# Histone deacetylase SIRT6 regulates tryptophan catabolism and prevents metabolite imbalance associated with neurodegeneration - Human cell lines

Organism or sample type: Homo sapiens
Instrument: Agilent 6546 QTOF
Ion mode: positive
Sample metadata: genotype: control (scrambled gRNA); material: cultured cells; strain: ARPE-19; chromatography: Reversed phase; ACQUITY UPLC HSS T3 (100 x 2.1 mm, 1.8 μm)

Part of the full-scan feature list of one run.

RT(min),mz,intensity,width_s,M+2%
7.26,73.065,8.2e4,6,-
7.26,270.133,4.9e4,5,-
7.26,166.144,4.7e4,6,-
7.26,131.107,4.0e4,9,-
7.26,187.073,4.0e4,6,-
7.26,257.247,2.6e4,287,-
7.26,143.039,1.7e4,51,-
7.28,388.253,1.5e5,5,-
7.28,388.956,5.5e4,5,-
7.28,389.207,5.1e4,5,-
7.28,200.091,5.1e4,5,-
7.28,371.227,4.2e4,5,-
7.28,302.207,4.1e4,5,-
7.28,409.183,4.0e4,6,-
7.28,288.191,3.9e4,5,-
7.28,357.024,3.5e4,6,-
7.28,233.128,3.3e4,10,-
7.28,518.272,3.2e4,5,-
7.28,379.005,2.3e4,6,-
7.28,141.958,2.2e4,61,-
7.28,144.982,2.2e4,48,-
7.30,267.167,7.8e4,6,-
7.30,223.094,5.7e4,5,-
7.30,136.112,3.9e4,6,-
7.30,437.879,3.3e4,5,-
7.30,183.101,3.2e4,5,-
7.30,86.096,2.7e4,63,-
7.30,328.223,2.7e4,8,-
7.30,192.032,1.9e4,14,-
7.32,421.174,9.6e4,5,-
7.32,502.512,5.2e4,5,-
7.32,502.261,4.7e4,5,-
7.32,490.130,4.6e4,9,-
7.32,383.228,3.1e4,15,-
7.32,441.233,2.0e4,13,-
7.34,334.139,9.2e4,6,-
7.34,301.474,8.5e4,58,-
7.34,422.158,6.3e4,5,-
7.34,404.148,3.8e4,5,-
7.34,426.129,2.8e4,5,-
7.34,578.920,1.8e4,49,-
7.37,320.123,7.4e4,6,-
7.37,346.196,4.9e4,6,-
7.37,529.984,4.4e4,49,-
7.37,398.135,4.4e4,5,-
7.37,376.153,3.5e4,6,-
7.37,588.952,3.1e4,5,-
7.37,467.195,1.9e4,5,-
7.39,158.003,6.4e4,56,-
7.39,73.065,5.4e4,6,-
7.39,407.188,4.3e4,6,-
7.39,217.104,1.7e4,50,-
7.41,192.065,7.7e4,6,-
7.41,262.110,6.6e4,5,-
7.41,217.154,3.7e4,5,-
7.41,477.230,3.3e4,6,-
7.41,322.139,1.7e4,5,-
7.43,378.215,5.8e4,5,-
7.43,281.095,3.0e4,5,-
7.43,115.075,2.6e4,6,-
7.45,215.125,8.5e4,11,-
7.45,399.127,5.3e4,5,-
7.45,182.985,3.3e4,64,-
7.45,379.197,3.2e4,4,-
7.45,244.657,2.3e4,6,-
7.45,634.292,2.2e4,5,-
7.45,950.935,2.2e4,5,-
7.47,432.279,1.3e5,6,-
7.47,415.253,4.3e4,5,-
7.47,453.209,2.7e4,5,-
7.47,379.221,2.6e4,6,-
7.47,72.081,2.3e4,61,-
7.47,257.099,2.2e4,5,-
7.47,300.180,1.9e4,5,-
7.47,143.070,1.7e4,5,-
7.49,223.154,6.0e4,4,-
7.49,156.042,4.0e4,28,-
7.49,378.165,2.6e4,6,-
7.49,290.196,2.4e4,6,-
7.49,239.236,2.3e4,60,-
7.49,102.055,2.0e4,58,-
7.51,243.134,6.7e4,5,-
7.51,304.211,5.1e4,5,-
7.51,321.987,5.0e4,54,-
7.51,236.163,3.2e4,5,-
7.51,158.117,2.9e4,5,-
7.51,265.115,2.4e4,5,-
7.51,385.244,2.2e4,8,-
7.53,280.960,3.9e4,117,-
7.53,211.144,3.5e4,6,-
7.53,491.249,1.9e4,5,-
7.55,89.507,1.5e5,56,-
7.55,334.139,3.2e4,4,-
7.55,521.256,3.1e4,6,-
7.55,395.193,2.5e4,5,-
7.55,301.975,2.1e4,51,-
7.55,104.070,1.9e4,50,-
7.55,285.278,1.9e4,53,-
7.57,160.133,1.3e5,5,-
7.57,282.191,1.1e5,5,-
7.57,287.146,8.7e4,5,-
7.57,414.224,8.1e4,4,-
7.57,444.125,6.2e4,5,-
7.57,461.253,5.3e4,5,-
7.57,756.410,5.1e4,6,16
7.57,303.120,4.9e4,5,-
7.57,451.214,4.6e4,6,-
7.57,436.206,4.1e4,4,-
7.57,342.238,3.2e4,18,-
7.57,329.149,2.9e4,5,-
7.57,145.049,1.7e4,51,-
7.60,105.033,9.5e4,5,-
7.60,178.086,4.1e4,25,-
7.60,281.095,3.9e4,5,-
7.60,561.239,2.9e4,5,-
7.60,558.275,2.4e4,5,-
7.60,206.055,2.0e4,53,-
7.60,218.078,2.0e4,15,-
7.60,261.087,1.9e4,50,-
7.62,476.306,9.1e4,5,-
7.62,633.395,4.9e4,6,-
7.62,459.279,2.9e4,5,-
7.62,317.202,2.8e4,5,-
7.62,191.008,2.7e4,8,-
7.62,601.333,2.7e4,16,-
7.62,153.052,2.5e4,8,-
7.62,497.235,2.4e4,5,-
7.62,455.159,2.3e4,5,-
7.62,330.238,2.1e4,6,-
7.62,251.125,1.8e4,5,-
7.64,343.129,7.5e4,5,-
7.64,690.976,6.4e4,8,-
7.64,297.087,6.4e4,8,-
7.64,187.060,3.7e4,4,-
7.64,267.042,3.5e4,8,-
7.64,242.060,2.2e4,8,-
7.64,327.078,1.8e4,5,-
7.66,373.061,1.0e5,6,-
7.66,379.069,9.0e4,6,-
7.66,275.106,4.0e4,8,-
7.66,304.165,2.7e4,5,-
7.66,370.486,2.1e4,5,-
7.68,360.191,2.4e4,11,-
7.70,203.139,1.6e5,6,-
7.70,565.282,3.2e4,5,-
7.70,111.117,3.1e4,5,-
7.70,380.179,2.5e4,9,-
7.70,425.275,2.1e4,9,-
7.72,180.102,1.1e5,5,-
7.72,202.084,9.1e4,5,-
7.72,243.133,7.5e4,5,-
7.72,428.204,3.7e4,5,-
7.72,495.240,3.0e4,5,-
7.72,302.149,2.1e4,10,-
7.74,520.332,7.1e4,5,-
7.74,280.154,5.3e4,5,-
7.74,289.100,5.1e4,4,-
7.74,452.180,2.6e4,8,-
7.74,503.305,2.3e4,5,-
7.74,267.131,2.3e4,5,-
7.74,83.060,1.8e4,50,-
7.74,332.217,1.7e4,11,-
7.76,229.104,1.0e5,5,-
7.76,119.089,5.3e4,117,-
7.76,133.105,2.4e4,56,-
7.78,279.170,1.3e5,5,-
7.78,302.196,1.3e5,8,-
7.78,241.109,7.1e4,8,-
7.78,334.222,5.8e4,5,-
7.78,274.109,3.9e4,5,-
7.78,302.207,2.6e4,9,-
7.78,194.117,2.1e4,50,-
7.78,481.210,1.9e4,8,-
7.78,458.168,1.7e4,5,-
7.80,289.162,9.3e4,5,-
7.80,73.532,7.4e4,56,-
7.80,264.195,7.0e4,5,-
7.80,61.007,4.7e4,55,-
7.80,609.308,2.7e4,5,-
7.80,284.206,2.6e4,5,-
7.80,151.035,2.3e4,51,-
7.80,111.020,1.8e4,48,-
7.80,416.249,1.7e4,5,-
7.83,125.986,2.5e4,60,-
7.83,104.107,2.0e4,49,-
7.85,569.313,1.0e5,5,-
7.85,136.075,6.2e4,5,-
7.85,564.358,4.8e4,5,-
7.85,398.819,4.7e4,6,-
7.85,156.042,4.3e4,20,-
7.85,360.212,3.6e4,6,-
7.85,374.228,3.1e4,6,-
7.85,173.165,2.5e4,5,-
7.85,359.228,2.5e4,10,-
7.85,158.961,2.2e4,50,-
7.85,934.682,2.1e4,11,-
7.85,539.267,1.8e4,5,-
7.87,81.520,1.6e5,56,-
7.87,606.919,1.0e5,55,7
7.87,90.976,6.8e4,21,-
